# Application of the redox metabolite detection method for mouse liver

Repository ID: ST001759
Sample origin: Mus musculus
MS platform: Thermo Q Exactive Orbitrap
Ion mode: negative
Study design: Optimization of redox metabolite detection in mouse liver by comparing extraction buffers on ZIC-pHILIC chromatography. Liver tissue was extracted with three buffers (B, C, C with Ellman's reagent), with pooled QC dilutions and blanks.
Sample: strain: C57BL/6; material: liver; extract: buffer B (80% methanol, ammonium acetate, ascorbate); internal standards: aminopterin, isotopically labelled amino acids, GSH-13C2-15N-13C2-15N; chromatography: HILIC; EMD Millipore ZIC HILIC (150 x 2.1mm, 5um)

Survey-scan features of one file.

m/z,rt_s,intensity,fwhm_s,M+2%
655.112,707,2.4e5,19,-
611.148,709,7.8e6,12,10
633.130,709,8.3e5,15,10
351.057,709,5.1e5,12,3
305.069,710,3.6e6,12,-
91.022,710,5.5e5,13,-
121.030,710,3.4e5,55,-
306.067,710,2.4e5,13,-
709.116,710,2.3e5,11,16
115.077,712,3.8e5,24,-
191.020,714,1.8e5,22,-
96.960,716,5.4e5,15,-
118.942,716,1.6e5,20,-
91.022,725,5.0e5,11,-
197.987,727,4.9e5,26,6
94.981,729,1.9e6,37,-
90.971,729,2.6e5,20,-
91.022,732,5.4e5,11,-
89.025,732,5.2e5,15,-
156.943,732,2.0e5,22,-
115.077,736,3.4e5,22,-
394.966,740,1.6e5,4,-
135.971,747,3.8e5,18,-
91.022,758,5.2e5,11,-
90.971,767,2.6e5,53,-
94.981,769,1.9e6,20,-
91.022,771,5.2e5,20,-
89.025,771,4.7e5,7,-
135.971,771,4.2e5,7,-
131.083,775,3.3e5,24,-
89.024,778,4.8e5,11,-
154.948,782,1.7e5,142,-
135.971,788,5.3e5,20,-
91.022,788,4.8e5,9,-
135.030,791,2.6e5,77,-
90.971,817,2.4e5,9,-
91.022,819,5.3e5,31,-
115.077,821,3.4e5,13,-
100.986,821,2.1e5,53,-
135.971,826,4.5e5,11,-
89.024,828,4.3e5,11,-
115.076,834,3.2e5,11,-
121.030,834,2.6e5,9,-
172.958,837,5.4e5,241,-
121.030,842,2.7e5,6,-
135.971,843,6.0e5,32,-
394.966,843,3.6e5,3,9
195.051,843,2.6e5,6,-
124.007,843,2.5e5,6,-
286.060,843,2.4e5,3,-
115.077,845,3.1e5,9,-
90.971,846,2.5e5,34,-
76.970,846,1.8e5,438,-
91.022,848,5.1e5,17,-
145.098,849,5.8e5,21,-
145.098,857,4.0e5,6,-
91.022,860,5.1e5,9,-
116.929,861,2.9e5,51,-
89.025,863,4.3e5,9,-
90.971,865,2.5e5,11,-
115.077,871,3.4e5,23,-
91.022,872,5.2e5,15,-
222.915,880,2.2e5,438,-
101.061,880,1.6e5,397,-
121.030,881,3.0e5,44,-
135.971,883,3.8e5,30,-
90.971,883,2.7e5,38,-
115.076,887,3.3e5,14,-
94.981,892,1.7e6,80,-
89.024,892,4.3e5,17,-
156.943,892,2.7e5,163,-
91.022,895,5.1e5,20,-
91.022,907,5.1e5,5,-
135.971,911,3.8e5,8,-
89.024,913,4.3e5,23,-
121.030,919,3.1e5,18,-
156.943,923,2.7e5,258,-
91.022,925,4.8e5,6,-
135.971,925,4.1e5,18,-
135.030,925,3.8e5,35,-
100.986,925,1.9e5,101,-
90.971,926,2.6e5,24,-
115.076,929,3.1e5,11,-
121.029,929,2.7e5,5,-
91.022,932,4.6e5,8,-
121.030,935,2.9e5,20,-
91.022,938,4.7e5,8,-
135.971,940,3.6e5,12,-
112.986,944,1.5e5,81,-
135.971,952,4.1e5,15,-
116.929,952,3.0e5,75,-
89.024,957,4.1e5,12,-
94.993,958,1.8e5,106,-
121.030,960,2.7e5,6,-
91.022,963,5.2e5,12,-
115.076,963,3.3e5,12,-
129.092,963,1.6e5,244,-
135.971,966,4.7e5,36,-
135.030,966,3.7e5,33,-
394.966,966,3.4e5,3,9
91.022,972,4.7e5,15,-
116.929,973,3.0e5,27,-
121.030,975,2.9e5,15,-
115.076,985,2.9e5,6,-
89.024,993,4.0e5,9,-
115.076,994,3.3e5,5,-
90.971,994,2.6e5,139,-
91.022,996,5.2e5,9,-
112.986,996,1.5e5,192,-
121.030,999,3.0e5,39,-
135.971,1002,3.0e5,6,-
116.929,1005,2.9e5,17,-
135.030,1005,2.7e5,15,-
91.022,1008,5.4e5,33,-
115.076,1011,2.8e5,11,-
394.965,1017,3.2e5,3,7
89.024,1018,3.8e5,11,-
115.076,1021,3.0e5,9,-
172.958,1021,2.8e5,137,-
100.986,1021,1.8e5,29,-
89.024,1026,3.8e5,9,-
115.076,1026,3.0e5,6,-
135.971,1027,4.1e5,29,-
116.929,1027,3.2e5,26,-
115.076,1035,3.4e5,9,-
328.925,1036,1.5e5,237,-
91.022,1038,5.0e5,6,-
135.971,1044,3.1e5,9,-
91.022,1046,4.2e5,6,-
94.993,1047,3.0e5,89,-
121.030,1049,2.6e5,9,-
116.929,1050,3.4e5,9,-
94.993,1053,2.7e5,9,-
115.076,1053,2.7e5,9,-
121.030,1055,2.8e5,11,-
91.022,1058,4.4e5,5,-
116.929,1059,3.2e5,12,-
115.076,1062,3.0e5,21,-
135.971,1065,3.0e5,27,-
91.022,1067,4.6e5,9,-
91.022,1074,4.1e5,6,-
90.971,1074,2.4e5,71,-
116.929,1076,3.3e5,30,-
121.030,1076,2.5e5,8,-
194.906,1077,3.6e5,308,-
121.030,1080,2.4e5,8,-
135.971,1083,2.7e5,17,-
91.022,1085,4.6e5,6,-
115.076,1089,2.9e5,12,-
91.022,1092,4.5e5,8,-
115.076,1094,2.8e5,11,-
89.025,1095,3.7e5,15,-
94.993,1097,3.2e5,48,-
250.948,1097,1.7e5,213,-
116.929,1101,3.4e5,15,-
135.971,1101,2.7e5,17,-
89.024,1106,3.9e5,9,-
115.076,1106,3.2e5,18,-
394.966,1109,1.8e5,8,8
94.981,1112,1.4e6,84,-
116.929,1112,3.6e5,32,-
100.986,1112,2.4e5,91,-
94.993,1121,3.3e5,33,-
89.024,1122,3.8e5,12,-
135.971,1122,2.5e5,17,-
91.022,1127,4.5e5,8,-
100.986,1130,2.2e5,6,-
394.966,1135,3.7e5,3,9
89.024,1135,3.7e5,8,-
135.971,1135,2.8e5,15,-
135.030,1135,2.1e5,83,-
146.966,1136,1.7e5,113,-
115.077,1139,2.8e5,27,-
100.986,1141,2.4e5,9,-
91.022,1142,4.4e5,8,-
89.024,1145,3.5e5,11,-
90.971,1145,1.7e5,6,-
91.022,1148,4.6e5,8,-
100.986,1150,3.0e5,9,-
135.971,1151,2.2e5,6,-
89.025,1156,3.4e5,12,-
116.929,1156,2.7e5,6,-
135.971,1157,1.9e5,6,-
135.030,1157,1.7e5,59,-
115.077,1160,2.7e5,11,-
100.986,1165,6.5e5,8,-
122.968,1165,2.6e5,26,-
89.025,1166,3.6e5,8,-
100.986,1171,7.2e5,6,-
91.022,1177,4.5e5,26,-
140.978,1177,3.3e5,26,-
100.986,1178,8.3e5,8,-
188.940,1178,4.4e5,50,-
122.968,1178,3.5e5,15,-
184.968,1178,1.5e5,45,-
294.904,1180,3.9e5,40,-
612.800,1180,2.2e5,28,-
546.825,1180,1.6e5,29,-
400.869,1183,7.1e5,33,-
440.861,1183,3.0e5,35,-
367.883,1183,2.3e5,26,-
506.833,1184,1.9e5,32,-
100.986,1184,8.3e5,6,-
334.897,1184,6.5e5,36,-
162.961,1184,5.7e5,47,-
140.978,1184,3.7e5,21,-
347.886,1184,2.8e5,29,-
228.932,1186,9.0e5,42,-
89.025,1186,3.7e5,23,-
122.968,1186,3.7e5,11,-
206.950,1186,3.3e5,50,-
121.030,1186,2.6e5,57,-
312.915,1186,2.2e5,42,-
100.986,1189,8.0e5,8,-
115.077,1189,2.7e5,27,-
94.981,1192,1.2e6,15,-
116.929,1195,2.5e5,47,-
116.960,1196,2.0e5,8,-
143.108,1198,5.5e5,23,-
350.871,1199,1.7e5,14,-
416.843,1199,1.7e5,14,-
310.878,1201,2.2e5,13,-
244.906,1202,2.9e5,14,-
326.852,1204,1.8e5,13,-
94.981,1204,1.2e6,5,-
116.960,1205,8.6e5,9,-
204.914,1205,4.5e5,17,8
89.025,1205,3.4e5,9,-
260.880,1205,2.7e5,18,-
72.970,1205,2.2e5,8,-
94.981,1210,1.2e6,48,-
276.854,1213,2.8e5,50,-
342.826,1213,1.9e5,24,-
135.971,1216,1.8e5,15,-
135.030,1218,1.6e5,20,-
220.887,1219,5.3e5,56,-
91.022,1221,4.5e5,32,-
358.800,1224,2.3e5,45,-
89.024,1231,3.8e5,45,-
95.986,1233,2.2e5,41,-
374.774,1233,2.0e5,33,-
116.960,1234,2.5e6,42,-
72.970,1234,6.9e5,35,-
198.905,1234,2.3e5,39,-
154.916,1234,2.1e5,32,-
118.958,1234,2.1e5,39,-
160.950,1236,7.6e5,41,-
292.828,1236,2.6e5,35,32
238.859,1237,1.7e5,37,-
236.861,1237,8.1e5,38,-
91.022,1248,4.2e5,9,-
